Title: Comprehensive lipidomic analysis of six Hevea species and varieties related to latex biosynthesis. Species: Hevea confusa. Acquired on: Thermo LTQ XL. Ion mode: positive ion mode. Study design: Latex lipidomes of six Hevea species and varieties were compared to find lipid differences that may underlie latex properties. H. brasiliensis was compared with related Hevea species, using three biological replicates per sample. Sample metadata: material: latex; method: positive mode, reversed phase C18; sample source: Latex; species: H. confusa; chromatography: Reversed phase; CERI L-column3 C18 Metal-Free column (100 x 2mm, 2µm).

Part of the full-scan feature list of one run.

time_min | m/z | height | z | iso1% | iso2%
20.21 | 523.5 | 4.1e3 | - | - | -
20.27 | 223.1 | 5.3e3 | - | - | -
20.27 | 728.6 | 3.7e3 | - | - | -
20.27 | 752.5 | 3.3e3 | - | - | -
20.27 | 357.1 | 2.6e3 | - | - | -
20.34 | 519.2 | 5.4e3 | - | - | -
20.47 | 792.2 | 8.6e3 | - | - | -
20.47 | 740.6 | 6.6e3 | - | - | -
20.47 | 537.5 | 3.6e3 | - | - | -
20.54 | 313.3 | 6.1e3 | - | - | -
20.54 | 575.5 | 4.7e3 | - | - | -
20.54 | 225.1 | 3.8e3 | - | - | -
20.61 | 1142.6 | 6.7e3 | - | - | -
20.61 | 763.4 | 2.5e3 | - | - | -
20.74 | 719.5 | 7.3e3 | - | - | -
20.74 | 277.2 | 6.8e3 | - | - | -
20.81 | 742.6 | 7.3e3 | - | - | -
20.81 | 790.4 | 5.0e3 | - | - | -
20.81 | 519.2 | 4.7e3 | - | - | -
20.81 | 737.2 | 2.8e3 | - | - | -
20.81 | 487.3 | 2.7e3 | - | - | -
20.94 | 565.6 | 5.9e3 | - | - | -
21.01 | 767.3 | 3.9e3 | - | - | -
21.08 | 633.6 | 9.1e3 | - | - | -
21.08 | 684.6 | 3.1e3 | - | - | -
21.14 | 359.0 | 6.6e3 | - | - | -
21.14 | 753.5 | 4.4e3 | - | - | -
21.14 | 219.2 | 4.0e3 | - | - | -
21.21 | 790.3 | 3.9e3 | - | - | -
21.21 | 749.6 | 3.2e3 | - | - | -
21.21 | 297.1 | 2.9e3 | - | - | -
21.21 | 771.6 | 2.7e3 | - | - | -
21.21 | 203.1 | 2.5e3 | - | - | -
21.28 | 341.1 | 8.5e3 | - | - | -
21.28 | 299.1 | 7.3e3 | - | - | -
21.28 | 281.1 | 6.9e3 | - | - | -
21.28 | 793.2 | 3.8e3 | - | - | -
21.35 | 497.2 | 7.5e3 | - | - | -
21.35 | 761.6 | 7.0e3 | - | - | -
21.35 | 665.4 | 3.1e3 | - | - | -
21.35 | 489.1 | 2.4e3 | - | - | -
21.42 | 828.7 | 6.2e3 | 1 | 48 | -
21.42 | 723.5 | 4.7e3 | - | - | -
21.42 | 483.4 | 4.2e3 | - | - | -
21.42 | 313.3 | 4.2e3 | - | - | -
21.42 | 813.2 | 3.9e3 | - | - | -
21.42 | 885.3 | 1.8e3 | - | - | -
21.48 | 617.5 | 7.3e3 | - | - | -
21.48 | 577.5 | 4.4e3 | - | - | -
21.48 | 664.6 | 4.0e3 | - | - | -
21.48 | 646.6 | 3.9e3 | - | - | -
21.48 | 659.5 | 1.7e3 | - | - | -
21.55 | 591.4 | 5.4e3 | - | - | -
21.62 | 900.7 | 8.3e3 | 1 | 69 | -
21.62 | 878.7 | 8.0e3 | - | - | -
21.62 | 309.3 | 4.3e3 | - | - | -
21.62 | 633.6 | 3.6e3 | - | - | -
21.69 | 696.6 | 9.1e3 | - | - | -
21.69 | 638.6 | 7.8e3 | 1 | 38 | -
21.69 | 666.6 | 6.0e3 | - | - | -
21.69 | 790.4 | 5.8e3 | - | - | -
21.69 | 721.6 | 3.8e3 | - | - | -
21.69 | 231.2 | 3.2e3 | - | - | -
21.69 | 596.2 | 2.8e3 | - | - | -
21.69 | 814.2 | 2.8e3 | - | - | -
21.69 | 611.6 | 2.7e3 | - | - | -
21.69 | 1080.3 | 2.2e3 | - | - | -
21.75 | 659.5 | 8.9e3 | - | - | -
21.75 | 209.1 | 5.1e3 | - | - | -
21.82 | 331.2 | 3.2e3 | - | - | -
21.89 | 770.6 | 3.5e3 | - | - | -
21.96 | 1260.6 | 3.5e3 | - | - | -
21.96 | 249.1 | 3.2e3 | - | - | -
21.96 | 597.3 | 2.6e3 | - | - | -
21.96 | 343.0 | 1.8e3 | - | - | -
22.10 | 605.5 | 5.5e3 | - | - | -
22.10 | 771.6 | 4.5e3 | - | - | -
22.10 | 593.5 | 4.0e3 | - | - | -
22.10 | 217.2 | 2.8e3 | - | - | -
22.16 | 690.6 | 9.1e3 | - | - | -
22.16 | 1248.9 | 6.8e3 | - | - | -
22.16 | 225.0 | 3.9e3 | - | - | -
22.16 | 295.1 | 2.3e3 | - | - | -
22.23 | 281.1 | 8.9e3 | - | - | -
22.23 | 503.1 | 8.7e3 | - | - | -
22.23 | 577.1 | 7.5e3 | - | - | -
22.23 | 355.3 | 3.5e3 | - | - | -
22.23 | 395.4 | 3.3e3 | - | - | -
22.30 | 349.2 | 4.6e3 | - | - | -
22.30 | 862.7 | 3.9e3 | - | - | -
22.30 | 740.6 | 3.4e3 | - | - | -
22.30 | 737.2 | 3.4e3 | - | - | -
22.30 | 498.2 | 3.2e3 | - | - | -
22.30 | 430.1 | 2.5e3 | - | - | -
22.37 | 716.2 | 8.4e3 | - | - | -
22.37 | 484.3 | 8.1e3 | - | - | -
22.37 | 371.1 | 8.0e3 | - | - | -
22.37 | 762.3 | 6.4e3 | 1 | 55 | -
22.37 | 768.7 | 3.2e3 | - | - | -
22.37 | 746.5 | 3.2e3 | - | - | -
22.43 | 789.6 | 7.3e3 | - | - | -
22.43 | 698.2 | 5.3e3 | - | - | -
22.50 | 1199.8 | 7.2e3 | - | - | -
22.50 | 832.7 | 6.0e3 | - | - | -
22.50 | 1070.8 | 3.8e3 | - | - | -
22.50 | 789.2 | 3.4e3 | - | - | -
22.50 | 313.2 | 2.1e3 | - | - | -
22.57 | 661.5 | 5.6e3 | - | - | -
22.57 | 579.5 | 5.2e3 | - | - | -
22.64 | 341.3 | 8.4e3 | - | - | -
22.64 | 339.3 | 7.8e3 | - | - | -
22.64 | 947.7 | 7.7e3 | - | - | -
22.64 | 847.6 | 6.3e3 | - | - | -
22.64 | 654.6 | 5.8e3 | - | - | -
22.64 | 668.6 | 4.7e3 | - | - | -
22.64 | 487.3 | 3.2e3 | - | - | -
22.64 | 905.2 | 2.6e3 | - | - | -
22.71 | 1241.8 | 6.4e3 | - | - | -
22.71 | 687.2 | 3.1e3 | - | - | -
22.71 | 1163.6 | 2.7e3 | - | - | -
22.78 | 793.2 | 3.3e3 | - | - | -
22.91 | 870.7 | 7.9e3 | - | - | -
22.98 | 221.1 | 8.2e3 | - | - | -
22.98 | 946.6 | 7.7e3 | - | - | -
22.98 | 1175.8 | 5.5e3 | 1 | 85 | -
22.98 | 519.2 | 5.0e3 | - | - | -
22.98 | 442.3 | 4.4e3 | - | - | -
22.98 | 431.1 | 2.7e3 | - | - | -
23.05 | 281.1 | 6.9e3 | - | - | -
23.05 | 223.1 | 6.3e3 | - | - | -
23.05 | 1079.3 | 4.8e3 | - | - | -
23.11 | 927.2 | 4.9e3 | - | - | -
23.11 | 209.1 | 4.5e3 | - | - | -
23.11 | 327.3 | 4.5e3 | - | - | -
23.18 | 532.4 | 5.0e3 | - | - | -
23.80 | 223.1 | 6.5e3 | - | - | -
23.80 | 519.2 | 4.2e3 | - | - | -
23.93 | 341.1 | 7.1e3 | - | - | -
23.93 | 746.3 | 3.4e3 | - | - | -
24.00 | 596.2 | 4.2e3 | - | - | -
24.00 | 1288.8 | 4.0e3 | - | - | -
24.20 | 867.7 | 4.7e3 | - | - | -
24.20 | 813.2 | 4.6e3 | - | - | -
24.20 | 327.3 | 3.5e3 | - | - | -
24.41 | 1038.3 | 7.7e3 | - | - | -
24.41 | 341.1 | 7.5e3 | - | - | -
24.41 | 281.1 | 7.2e3 | - | - | -
24.41 | 504.1 | 5.4e3 | - | - | -
24.41 | 793.2 | 4.8e3 | - | - | -
24.48 | 1097.8 | 8.2e3 | - | - | -
24.48 | 221.1 | 4.8e3 | - | - | -
24.48 | 356.1 | 3.8e3 | - | - | -
24.54 | 809.2 | 4.9e3 | - | - | -
24.61 | 411.3 | 5.1e3 | - | - | -
24.68 | 746.6 | 7.4e3 | - | - | -
24.68 | 705.6 | 5.9e3 | - | - | -
24.68 | 532.4 | 5.3e3 | - | - | -
24.68 | 1146.6 | 5.1e3 | - | - | -
24.68 | 487.3 | 3.8e3 | - | - | -
24.75 | 371.1 | 7.8e3 | - | - | -
24.75 | 225.0 | 2.8e3 | - | - | -
24.88 | 1219.9 | 5.7e3 | - | - | -
24.88 | 1492.5 | 5.6e3 | - | - | -
24.88 | 737.2 | 4.4e3 | - | - | -
24.88 | 327.2 | 3.4e3 | - | - | -
24.95 | 341.1 | 8.5e3 | - | - | -
24.95 | 1057.8 | 8.2e3 | - | - | -
24.95 | 879.7 | 4.0e3 | - | - | -
25.02 | 891.7 | 9.2e3 | - | - | -
25.02 | 1030.8 | 7.3e3 | - | - | -
25.02 | 223.1 | 7.1e3 | - | - | -
25.02 | 1243.4 | 6.3e3 | - | - | -
25.08 | 299.1 | 7.3e3 | - | - | -
25.08 | 281.1 | 6.1e3 | - | - | -
25.08 | 209.1 | 4.1e3 | - | - | -
25.08 | 1119.4 | 3.5e3 | - | - | -
25.15 | 933.7 | 7.9e3 | - | - | -
25.29 | 401.1 | 6.0e3 | - | - | -
25.42 | 209.1 | 8.6e3 | - | - | -
25.42 | 890.8 | 8.0e3 | - | - | -
25.42 | 687.2 | 8.0e3 | - | - | -
25.42 | 596.2 | 7.6e3 | - | - | -
25.42 | 603.5 | 7.0e3 | - | - | -
25.42 | 203.2 | 6.8e3 | - | - | -
25.42 | 327.2 | 6.7e3 | - | - | -
25.42 | 1368.5 | 4.2e3 | - | - | -
25.42 | 1096.3 | 3.7e3 | - | - | -
25.49 | 975.3 | 7.9e3 | - | - | -
25.49 | 503.1 | 6.9e3 | - | - | -
25.49 | 905.2 | 4.5e3 | - | - | -
25.49 | 829.2 | 4.0e3 | - | - | -
25.56 | 1025.3 | 4.3e3 | - | - | -
25.83 | 639.2 | 5.4e3 | - | - | -
25.90 | 892.8 | 6.1e3 | - | - | -
25.90 | 737.2 | 3.5e3 | - | - | -
25.96 | 1286.0 | 7.0e3 | - | - | -
25.96 | 994.8 | 5.3e3 | - | - | -
25.96 | 885.3 | 5.2e3 | - | - | -
26.03 | 1390.4 | 6.2e3 | - | - | -
26.10 | 685.6 | 7.4e3 | - | - | -
